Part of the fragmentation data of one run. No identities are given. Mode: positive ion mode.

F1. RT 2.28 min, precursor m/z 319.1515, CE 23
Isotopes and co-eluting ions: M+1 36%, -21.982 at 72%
mz,intensity
68.882,3
75.012,3
234.086,11
285.133,4
295.690,3
305.017,9
319.152,100

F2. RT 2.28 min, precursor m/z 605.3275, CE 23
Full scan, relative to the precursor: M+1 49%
mz,intensity
81.886,3
107.116,3
113.037,3
228.967,6
378.682,3
590.928,4
605.327,100

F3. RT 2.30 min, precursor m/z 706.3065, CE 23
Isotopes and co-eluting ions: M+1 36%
mz,intensity
113.060,100
178.922,40
228.964,50
396.282,42

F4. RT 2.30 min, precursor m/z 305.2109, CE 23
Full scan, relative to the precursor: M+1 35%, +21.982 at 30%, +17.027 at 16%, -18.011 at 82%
mz,intensity
89.955,12
120.992,12
287.163,12
305.209,100

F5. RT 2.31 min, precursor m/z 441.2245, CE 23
mz,intensity
70.004,4
123.894,3
136.158,3
297.284,3
312.133,4
333.410,3
441.222,100

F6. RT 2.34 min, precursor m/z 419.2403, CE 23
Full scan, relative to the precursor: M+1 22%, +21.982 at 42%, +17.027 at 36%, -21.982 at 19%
mz,intensity
94.935,2
309.115,2
374.176,2
419.240,100

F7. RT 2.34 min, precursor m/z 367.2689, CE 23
mz,intensity
176.143,100
190.086,44
294.185,46
322.180,35

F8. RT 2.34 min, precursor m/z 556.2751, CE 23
mz,intensity
92.870,19
115.075,28
133.839,15
143.942,18
146.031,16
202.078,100
294.754,17

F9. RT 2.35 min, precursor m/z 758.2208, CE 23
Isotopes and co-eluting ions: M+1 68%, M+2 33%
mz,intensity
80.948,10
85.122,6
146.142,5
149.045,12
193.197,7
221.084,13
225.042,14
239.095,20
281.050,37
299.061,100
341.019,13
355.069,43
359.028,33
369.120,8
415.036,44
429.088,58
503.107,54
672.392,6
758.222,7

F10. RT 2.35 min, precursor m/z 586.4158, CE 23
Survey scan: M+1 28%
mz,intensity
87.044,55
175.133,25
191.248,14
202.078,100
203.081,16
279.787,17
289.054,13

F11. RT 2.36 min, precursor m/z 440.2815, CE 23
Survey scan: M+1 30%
mz,intensity
51.941,15
53.991,15
104.062,15
129.107,18
182.804,18
260.718,16
311.129,100
363.227,16
414.214,16

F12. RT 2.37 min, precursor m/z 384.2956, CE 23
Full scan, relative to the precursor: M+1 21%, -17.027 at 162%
mz,intensity
59.891,89
189.147,98
272.857,100
325.989,95

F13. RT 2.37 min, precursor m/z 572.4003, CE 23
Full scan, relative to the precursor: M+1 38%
mz,intensity
86.871,79
97.966,77
117.091,90
133.086,100
138.921,69
150.992,81
322.019,78
382.108,68
387.017,94
418.381,82
465.307,74

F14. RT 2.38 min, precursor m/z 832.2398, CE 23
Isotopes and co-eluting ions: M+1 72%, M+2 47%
mz,intensity
202.066,18
202.089,18
221.085,12
228.969,18
246.145,9
281.051,14
299.062,34
325.030,9
350.407,9
355.070,100
415.036,18
429.088,14

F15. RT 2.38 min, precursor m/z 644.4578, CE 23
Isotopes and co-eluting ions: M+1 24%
mz,intensity
82.922,25
87.044,100
154.809,19
188.073,22
244.050,18
328.152,20
338.370,20
338.706,21
378.834,21
516.393,22

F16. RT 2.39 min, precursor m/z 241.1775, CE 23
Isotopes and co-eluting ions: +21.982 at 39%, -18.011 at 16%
mz,intensity
178.800,3
181.784,3
241.178,100

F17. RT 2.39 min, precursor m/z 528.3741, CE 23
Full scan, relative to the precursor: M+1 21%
mz,intensity
69.040,42
73.973,35
82.088,36
87.044,100
93.959,36
97.910,38
168.121,37
202.089,64
228.961,44
431.951,37

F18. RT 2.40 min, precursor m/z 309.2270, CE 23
mz,intensity
80.948,73
85.042,46
117.006,41
149.150,51
150.049,47
202.089,92
283.125,100

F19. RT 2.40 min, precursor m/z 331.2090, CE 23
mz,intensity
100.894,18
165.154,16
165.162,14
331.210,100

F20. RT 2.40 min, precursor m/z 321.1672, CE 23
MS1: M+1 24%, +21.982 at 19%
mz,intensity
54.073,3
58.960,4
78.937,4
80.065,3
130.174,3
193.916,4
321.166,100

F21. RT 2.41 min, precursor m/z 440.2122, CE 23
mz,intensity
66.981,3
87.074,2
138.002,3
151.940,2
291.092,3
311.130,16
343.693,3
373.001,2
440.212,100

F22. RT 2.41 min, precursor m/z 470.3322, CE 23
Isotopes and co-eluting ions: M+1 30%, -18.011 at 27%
mz,intensity
103.018,55
129.972,47
228.968,100
362.688,57

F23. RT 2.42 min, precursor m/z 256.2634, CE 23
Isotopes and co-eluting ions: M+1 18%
mz,intensity
256.263,100

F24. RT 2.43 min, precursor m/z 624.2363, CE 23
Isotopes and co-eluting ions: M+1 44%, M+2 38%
mz,intensity
80.948,50
108.968,44
115.052,57
150.167,48
187.977,52
202.089,100

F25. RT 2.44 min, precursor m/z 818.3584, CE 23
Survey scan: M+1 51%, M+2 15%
mz,intensity
96.922,7
103.930,6
110.988,5
113.060,100
130.829,6
130.869,5
173.096,7
188.187,5
200.942,5
211.192,5
233.046,6
275.840,6
292.701,5
353.356,6
597.536,5
729.310,14

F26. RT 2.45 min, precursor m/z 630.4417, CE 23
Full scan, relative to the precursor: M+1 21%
mz,intensity
73.991,66
92.063,69
175.133,100
266.093,74
272.823,90
423.832,72

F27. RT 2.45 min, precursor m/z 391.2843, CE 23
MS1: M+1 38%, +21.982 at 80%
mz,intensity
202.253,100
373.773,97

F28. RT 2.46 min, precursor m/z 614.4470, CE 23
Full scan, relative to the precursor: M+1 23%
mz,intensity
115.075,85
228.970,100
354.948,57
502.792,74

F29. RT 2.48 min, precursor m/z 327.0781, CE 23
mz,intensity
80.948,4
118.935,3
164.154,3
225.042,4
242.739,3
263.942,3
291.841,3
327.078,100

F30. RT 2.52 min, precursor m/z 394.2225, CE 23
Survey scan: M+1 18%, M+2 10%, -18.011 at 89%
mz,intensity
55.018,29
58.958,27
64.897,25
201.070,29
202.089,53
225.112,100
306.780,25
316.927,28

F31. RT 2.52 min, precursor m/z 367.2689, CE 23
mz,intensity
176.143,100
190.086,45
294.185,49
322.180,35

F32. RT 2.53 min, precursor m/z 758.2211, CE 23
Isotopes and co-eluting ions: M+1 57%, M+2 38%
mz,intensity
80.948,10
92.117,5
149.045,9
154.122,5
221.084,19
225.043,8
239.095,11
248.876,5
281.051,30
299.062,100
299.082,8
341.018,12
355.070,33
359.029,30
415.036,44
429.088,54
503.107,60
543.554,5
758.219,7

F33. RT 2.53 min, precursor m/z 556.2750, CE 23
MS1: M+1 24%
mz,intensity
62.375,62
98.191,53
103.379,60
134.311,62
136.116,61
228.966,100
314.450,56
469.075,63

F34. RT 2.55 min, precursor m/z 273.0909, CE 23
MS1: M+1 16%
mz,intensity
228.963,3
273.091,100

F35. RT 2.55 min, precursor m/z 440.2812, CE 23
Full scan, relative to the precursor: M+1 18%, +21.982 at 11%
mz,intensity
54.998,33
133.969,31
158.144,35
173.010,32
200.195,32
228.765,32
277.092,39
281.239,34
311.131,100

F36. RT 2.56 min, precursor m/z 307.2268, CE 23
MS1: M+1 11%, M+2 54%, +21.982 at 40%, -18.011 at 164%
mz,intensity
111.932,30
307.226,100

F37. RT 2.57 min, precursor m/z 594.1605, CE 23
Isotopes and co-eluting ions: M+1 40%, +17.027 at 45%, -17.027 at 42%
mz,intensity
184.074,90
228.974,100
232.956,88
310.329,82
315.107,79
538.567,92
555.337,83

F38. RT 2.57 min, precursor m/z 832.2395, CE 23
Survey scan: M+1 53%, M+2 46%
mz,intensity
149.045,9
152.829,9
213.076,10
221.084,21
227.079,8
239.093,9
281.053,14
299.062,27
299.276,9
326.270,11
330.286,9
355.070,100
355.096,10
359.029,12
415.037,14
429.089,15
430.397,9
594.722,9

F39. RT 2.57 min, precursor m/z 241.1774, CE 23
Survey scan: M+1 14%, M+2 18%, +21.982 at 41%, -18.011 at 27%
mz,intensity
52.922,3
62.942,4
135.071,3
241.178,100

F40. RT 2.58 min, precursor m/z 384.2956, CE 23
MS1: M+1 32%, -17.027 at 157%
mz,intensity
52.654,68
54.137,67
60.663,72
62.697,70
68.493,70
73.274,79
76.437,64
82.354,80
102.460,69
111.288,72
147.480,72
173.474,77
228.971,100
236.545,82
238.676,93
368.778,79

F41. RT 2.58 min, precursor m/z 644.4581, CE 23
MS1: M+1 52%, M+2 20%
mz,intensity
87.044,74
90.984,16
110.018,16
122.078,21
128.064,20
202.078,100
332.081,18

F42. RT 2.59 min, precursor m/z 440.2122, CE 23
mz,intensity
74.075,5
124.074,5
183.949,5
202.078,37
210.188,5
228.968,8
292.923,5
311.131,13
440.212,100

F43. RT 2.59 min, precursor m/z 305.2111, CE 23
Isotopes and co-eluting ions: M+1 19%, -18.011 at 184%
mz,intensity
103.092,13
137.848,13
202.078,69
228.965,18
305.209,100

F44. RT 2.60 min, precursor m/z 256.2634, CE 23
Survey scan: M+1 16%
mz,intensity
202.078,1
256.263,100

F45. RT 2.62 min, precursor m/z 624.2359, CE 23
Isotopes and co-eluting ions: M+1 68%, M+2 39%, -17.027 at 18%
mz,intensity
77.883,14
81.063,14
202.078,100
203.083,23
206.841,15
254.790,14
379.717,15
620.838,15

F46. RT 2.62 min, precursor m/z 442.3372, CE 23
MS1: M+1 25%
mz,intensity
75.913,16
186.783,15
193.006,15
202.078,100
430.414,12

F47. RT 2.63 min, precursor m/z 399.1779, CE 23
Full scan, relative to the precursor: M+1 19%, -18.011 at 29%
mz,intensity
89.924,2
102.111,3
313.362,3
399.178,100

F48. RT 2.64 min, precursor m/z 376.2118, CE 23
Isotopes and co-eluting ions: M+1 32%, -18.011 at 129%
mz,intensity
87.986,36
202.089,85
216.866,38
228.966,100
262.789,36
281.044,36

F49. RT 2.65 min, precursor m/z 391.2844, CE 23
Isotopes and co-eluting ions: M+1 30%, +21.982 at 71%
mz,intensity
80.948,100
188.114,66
303.678,67

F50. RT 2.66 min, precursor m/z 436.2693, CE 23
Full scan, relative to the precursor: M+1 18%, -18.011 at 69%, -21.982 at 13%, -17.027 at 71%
mz,intensity
70.969,73
76.011,69
125.925,73
228.970,100
244.938,81

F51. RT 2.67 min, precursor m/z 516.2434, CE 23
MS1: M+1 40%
mz,intensity
202.066,1
228.969,1
516.243,100

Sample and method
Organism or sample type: Homo sapiens
MS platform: Thermo Orbitrap Exploris 240
Preparation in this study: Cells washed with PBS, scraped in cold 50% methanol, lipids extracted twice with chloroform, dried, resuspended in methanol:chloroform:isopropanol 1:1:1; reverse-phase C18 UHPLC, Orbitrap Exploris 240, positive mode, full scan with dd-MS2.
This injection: time: 48 hours post infection; material: cultured fibroblast cells; treatment: HCMV infection (TB40/E-GFP); strain: HFF-hTERT fibroblasts; sample source: Primary human fibroblast cells (HFF)
Data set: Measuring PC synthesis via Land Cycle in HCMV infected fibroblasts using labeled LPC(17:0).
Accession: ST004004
